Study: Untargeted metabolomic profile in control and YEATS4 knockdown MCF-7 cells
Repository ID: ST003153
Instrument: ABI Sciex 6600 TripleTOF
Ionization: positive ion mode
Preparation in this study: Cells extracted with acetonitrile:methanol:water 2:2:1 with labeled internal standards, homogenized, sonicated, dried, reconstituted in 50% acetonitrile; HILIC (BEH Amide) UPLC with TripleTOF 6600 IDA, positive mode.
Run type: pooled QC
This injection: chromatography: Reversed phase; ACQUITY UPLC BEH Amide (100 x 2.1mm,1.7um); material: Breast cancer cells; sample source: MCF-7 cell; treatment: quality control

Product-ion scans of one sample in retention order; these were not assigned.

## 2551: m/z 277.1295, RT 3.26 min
{"masses": [76.037,83.106,84.046,98.977,120.083,157.054,166.092,176.877,185.044,194.902], "heights": [223,74,297,475,1000,223,223,148,148,148]}

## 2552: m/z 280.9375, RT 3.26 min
{"masses": [44.039,98.979,120.082,136.067,149.026,150.031,151.037,180.970,198.983,238.968], "heights": [75,224,298,794,224,224,149,149,1000,149]}

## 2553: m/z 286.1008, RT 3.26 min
{"masses": [46.066,59.064,81.076,95.088,98.981,102.974,112.052,121.094,198.997,268.114], "heights": [500,500,500,500,500,500,500,500,1000,1000]}

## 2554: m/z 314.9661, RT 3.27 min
{"masses": [59.058,66.945,98.977,114.065,124.877,214.961,232.928,245.922,256.972,296.950], "heights": [84,84,1000,84,84,167,843,167,775,167]}

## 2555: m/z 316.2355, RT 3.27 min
{"masses": [48.973,86.101,98.978,155.137,157.139,196.944,214.965,232.928,256.977,257.983], "heights": [250,1000,1000,500,500,500,750,500,500,500]}

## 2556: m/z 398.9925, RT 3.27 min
{"masses": [52.977,57.070,86.073,98.979,129.059,154.177,180.987,240.995,256.975,340.928], "heights": [55,55,55,109,55,55,109,164,1000,109]}

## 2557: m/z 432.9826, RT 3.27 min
{"masses": [98.984,133.886,149.031,177.907,214.973,228.915,232.924,256.977,312.912,344.840], "heights": [500,500,500,500,500,500,500,1000,500,500]}

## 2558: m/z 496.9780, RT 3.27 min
{"masses": [149.146,157.126,180.987,215.924,226.032,256.972,274.983,277.732,338.980,414.974], "heights": [62,62,123,62,62,1000,62,62,557,348]}

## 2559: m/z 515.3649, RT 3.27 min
{"masses": [128.848,180.979,182.237,194.193,230.114,256.977,414.977,430.898,474.947,477.143], "heights": [333,333,333,333,333,1000,667,667,667,667]}

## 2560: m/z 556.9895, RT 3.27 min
{"masses": [89.960,111.095,188.229,213.098,215.982,256.970,338.977,357.010,412.949,414.977], "heights": [170,170,170,170,170,340,850,340,340,1000]}

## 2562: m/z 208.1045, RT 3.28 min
{"masses": [57.036,69.997,82.035,85.005,86.064,103.004,113.003,178.132,192.151,193.164], "heights": [333,333,333,333,1000,667,667,1000,667,1000]}

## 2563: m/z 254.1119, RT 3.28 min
{"masses": [70.067,79.056,91.056,95.051,119.053,123.047,136.080,147.051,165.063,208.176], "heights": [19,19,135,29,188,89,1000,63,29,49]}

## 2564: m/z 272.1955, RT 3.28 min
{"masses": [40.928,55.056,60.084,69.071,70.075,71.087,75.030,85.029,98.975,136.084], "heights": [88,88,88,88,88,88,175,1000,175,175]}

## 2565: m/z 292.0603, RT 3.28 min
{"masses": [64.993,80.108,85.033,98.981,108.137,117.899,130.862,155.056,167.064,174.023], "heights": [500,500,1000,500,500,500,500,500,500,500]}

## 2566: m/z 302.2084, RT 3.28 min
{"masses": [85.028,86.099,98.975,102.969,136.062,145.057,154.939,162.079,172.948,202.117], "heights": [483,644,644,483,322,483,322,483,322,1000]}

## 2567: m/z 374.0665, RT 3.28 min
{"masses": [125.936,174.027,192.044,200.043,202.113,204.040,220.032,230.050,248.071,285.066], "heights": [400,1000,800,400,400,400,400,400,400,400]}

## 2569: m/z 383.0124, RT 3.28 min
{"masses": [41.928,87.028,88.076,180.984,214.962,240.992,243.098,256.986,281.961,377.162], "heights": [250,250,250,1000,750,750,750,500,500,500]}

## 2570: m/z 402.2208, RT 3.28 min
{"masses": [70.068,86.098,88.078,116.074,146.074,171.898,174.057,199.912,231.018,383.339], "heights": [90,729,90,1000,90,90,90,90,90,181]}

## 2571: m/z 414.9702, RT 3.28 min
{"masses": [59.040,81.046,98.974,116.105,122.076,144.046,256.974,274.994,283.140,325.060], "heights": [20,20,40,20,40,40,1000,40,40,40]}

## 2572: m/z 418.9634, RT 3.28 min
{"masses": [40.984,57.069,70.982,71.088,84.966,107.147,116.954,149.024,256.972,260.973], "heights": [250,250,250,500,250,250,250,500,1000,500]}

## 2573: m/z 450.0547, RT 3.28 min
{"masses": [54.961,98.979,110.951,134.019,149.029,161.058,198.955,208.000,209.039,318.009], "heights": [333,333,333,333,333,333,333,333,333,1000]}

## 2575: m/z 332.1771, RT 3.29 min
{"masses": [49.037,52.063,60.082,85.028,86.099,90.953,98.978,173.142,212.122,232.930], "heights": [130,130,389,1000,519,130,130,259,259,259]}

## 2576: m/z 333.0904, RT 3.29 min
{"masses": [50.076,58.061,85.032,86.097,98.981,174.029,174.133,192.038,204.046,214.962], "heights": [333,333,667,667,667,1000,667,667,667,667]}

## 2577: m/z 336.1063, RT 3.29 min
{"masses": [65.022,69.922,85.102,130.097,133.089,138.078,161.002,190.914,196.942,264.881], "heights": [500,500,1000,500,1000,500,500,1000,1000,1000]}

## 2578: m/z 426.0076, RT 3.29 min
{"masses": [52.898,86.099,98.979,101.065,132.938,198.991,207.949,229.760,241.988,242.995], "heights": [500,500,1000,500,500,500,500,500,500,500]}

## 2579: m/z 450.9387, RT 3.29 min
{"masses": [86.037,138.180,151.858,169.004,256.977,308.957,330.898,353.061,372.911,390.926], "heights": [250,250,250,250,500,500,500,500,1000,500]}

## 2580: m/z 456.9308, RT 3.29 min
{"masses": [140.020,170.912,243.047,256.968,257.978,274.985,372.962,388.998,396.921,415.970], "heights": [117,117,117,1000,614,117,117,117,117,117]}

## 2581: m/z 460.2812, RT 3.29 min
{"masses": [59.062,127.096,149.117,153.873,184.074,256.974,257.978,260.973,278.975,312.932], "heights": [400,200,200,200,400,1000,800,800,400,400]}

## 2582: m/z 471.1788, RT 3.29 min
{"masses": [59.061,125.070,147.003,157.952,158.086,163.079,168.906,176.201,256.968,471.178], "heights": [145,145,73,73,73,73,73,73,145,1000]}

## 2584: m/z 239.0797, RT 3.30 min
{"masses": [54.987,69.094,71.954,80.951,95.070,97.996,98.978,116.991,156.968,198.052], "heights": [61,20,61,20,20,20,1000,41,41,41]}

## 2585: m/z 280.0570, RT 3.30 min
{"masses": [57.073,58.074,97.996,98.978,101.062,149.028,150.033,198.048,202.061,262.194], "heights": [208,156,104,292,104,1000,835,156,156,156]}

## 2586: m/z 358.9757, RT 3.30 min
{"masses": [81.072,89.909,98.979,99.980,149.028,216.960,241.001,256.974,257.976,342.133], "heights": [121,121,364,243,243,243,243,694,1000,243]}

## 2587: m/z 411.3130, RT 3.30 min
{"masses": [40.912,106.923,256.970,257.978,270.288,281.919,283.791,302.108,303.950,340.171], "heights": [333,333,1000,333,333,333,333,333,667,333]}

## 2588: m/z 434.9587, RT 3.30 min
{"masses": [58.057,71.066,109.061,119.858,138.157,139.130,150.954,198.763,256.977,356.917], "heights": [500,500,500,500,500,500,500,500,1000,1000]}

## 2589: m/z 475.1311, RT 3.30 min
{"masses": [77.946,98.974,119.014,131.043,140.017,256.972,341.071,355.074,385.074,414.965], "heights": [103,103,103,103,103,1000,310,310,310,206]}

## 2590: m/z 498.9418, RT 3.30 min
{"masses": [256.977,258.979,277.091,296.954,340.988,372.962,394.932,410.884,412.958,454.954], "heights": [400,400,400,400,400,800,400,400,600,1000]}

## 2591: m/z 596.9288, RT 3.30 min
{"masses": [89.061,131.044,133.082,167.015,470.934,535.045,537.036,538.894,552.938,570.924], "heights": [251,126,126,126,503,251,251,251,1000,251]}

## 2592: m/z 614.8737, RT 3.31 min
{"masses": [221.098,223.069,239.261,244.735,248.027,512.910,526.891,556.990,570.874,614.875], "heights": [1000,500,500,500,500,1000,1000,1000,1000,1000]}

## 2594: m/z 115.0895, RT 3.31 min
{"masses": [42.038,43.036,44.029,45.028,45.978,53.990,56.967,70.067,71.050,72.081], "heights": [22,22,22,26,22,22,51,1000,26,26]}

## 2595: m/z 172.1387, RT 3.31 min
{"masses": [43.018,44.965,55.056,58.070,70.068,72.985,113.066,118.068,155.070,172.136], "heights": [250,250,500,500,1000,500,500,750,500,500]}

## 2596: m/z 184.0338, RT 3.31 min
{"masses": [60.951,71.955,82.998,84.998,101.014,101.950,111.007,112.003,113.006,124.030], "heights": [28,28,1000,28,214,97,432,28,42,28]}

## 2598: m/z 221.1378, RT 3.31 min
{"masses": [46.940,54.987,56.052,56.962,59.048,62.985,72.082,74.927,90.869,98.978], "heights": [90,179,90,90,90,90,90,179,90,1000]}

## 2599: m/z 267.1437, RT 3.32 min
{"masses": [41.041,46.025,62.971,98.984,110.043,120.080,136.064,137.074,151.061,226.013], "heights": [62,62,62,124,62,1000,186,124,124,124]}

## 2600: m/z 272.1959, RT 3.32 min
{"masses": [43.054,55.056,57.012,75.031,85.029,120.082,136.062,168.008,181.986,213.122], "heights": [45,45,45,45,1000,90,180,90,90,90]}

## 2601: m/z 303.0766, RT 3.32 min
{"masses": [42.037,62.986,69.075,85.029,97.996,98.982,102.093,121.068,141.030,242.997], "heights": [500,500,500,1000,500,500,500,500,500,1000]}

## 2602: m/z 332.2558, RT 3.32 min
{"masses": [60.082,69.074,85.029,86.098,144.106,145.054,212.118,232.930,255.166,332.257], "heights": [182,73,1000,109,73,73,73,73,109,146]}

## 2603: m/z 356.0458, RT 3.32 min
{"masses": [61.026,81.071,85.028,98.975,214.971,256.974,274.989,296.962,314.966,338.036], "heights": [44,44,44,176,88,1000,132,88,88,88]}

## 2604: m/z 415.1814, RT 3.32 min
{"masses": [98.977,122.078,144.053,214.971,256.972,274.994,283.131,286.052,325.062,415.183], "heights": [65,65,44,44,1000,87,87,65,159,87]}

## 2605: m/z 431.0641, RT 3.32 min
{"masses": [59.893,86.095,98.982,136.066,214.958,256.972,265.119,312.939,348.923,401.058], "heights": [250,250,250,1000,500,750,500,500,500,750]}

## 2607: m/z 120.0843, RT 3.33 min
{"masses": [42.020,45.011,53.040,56.053,58.068,59.074,66.930,77.040,102.098,103.059], "heights": [200,200,400,200,600,600,200,1000,400,600]}

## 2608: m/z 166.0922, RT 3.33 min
{"masses": [40.013,83.002,84.001,101.014,102.008,103.060,111.006,112.009,120.083,125.029], "heights": [62,245,1000,94,125,125,156,560,382,125]}

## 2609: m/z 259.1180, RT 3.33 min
{"masses": [47.928,56.021,84.002,98.977,99.976,100.975,102.006,106.102,112.006,140.075], "heights": [169,169,337,1000,337,169,337,169,337,337]}

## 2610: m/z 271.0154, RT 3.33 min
{"masses": [43.019,56.966,59.997,97.004,98.975,112.926,118.917,120.085,124.999,152.004], "heights": [333,333,333,333,667,333,333,1000,1000,1000]}

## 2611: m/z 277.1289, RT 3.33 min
{"masses": [46.023,47.929,60.052,62.901,76.042,84.053,98.977,120.092,140.017,157.045], "heights": [72,72,72,72,72,72,1000,143,143,358]}

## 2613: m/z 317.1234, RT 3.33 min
{"masses": [60.046,98.981,102.058,120.085,147.085,166.090,170.049,188.069,190.918,256.981], "heights": [165,284,124,1000,206,165,921,248,165,227]}

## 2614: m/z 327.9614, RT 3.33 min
{"masses": [59.059,60.058,70.044,88.077,92.055,98.982,170.044,214.956,227.014,256.972], "heights": [500,1000,500,500,500,1000,1000,1000,1000,1000]}

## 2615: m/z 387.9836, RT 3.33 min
{"masses": [57.072,62.975,71.086,89.064,101.064,111.050,123.964,129.057,177.116,214.965], "heights": [261,130,130,130,130,261,130,1000,130,130]}

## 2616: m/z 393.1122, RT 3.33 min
{"masses": [99.096,120.088,166.089,200.049,204.038,230.054,259.088,285.066,303.074,376.270], "heights": [200,400,400,400,1000,400,1000,1000,800,400]}

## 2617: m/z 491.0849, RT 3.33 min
{"masses": [53.998,159.022,200.037,259.074,286.068,290.361,303.054,360.035,401.053,409.077], "heights": [83,83,83,83,83,83,83,167,1000,167]}

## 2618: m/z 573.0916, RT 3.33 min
{"masses": [59.058,65.927,88.923,141.125,153.935,256.977,401.053,414.971,470.928,483.055], "heights": [179,179,179,179,179,357,357,1000,357,894]}
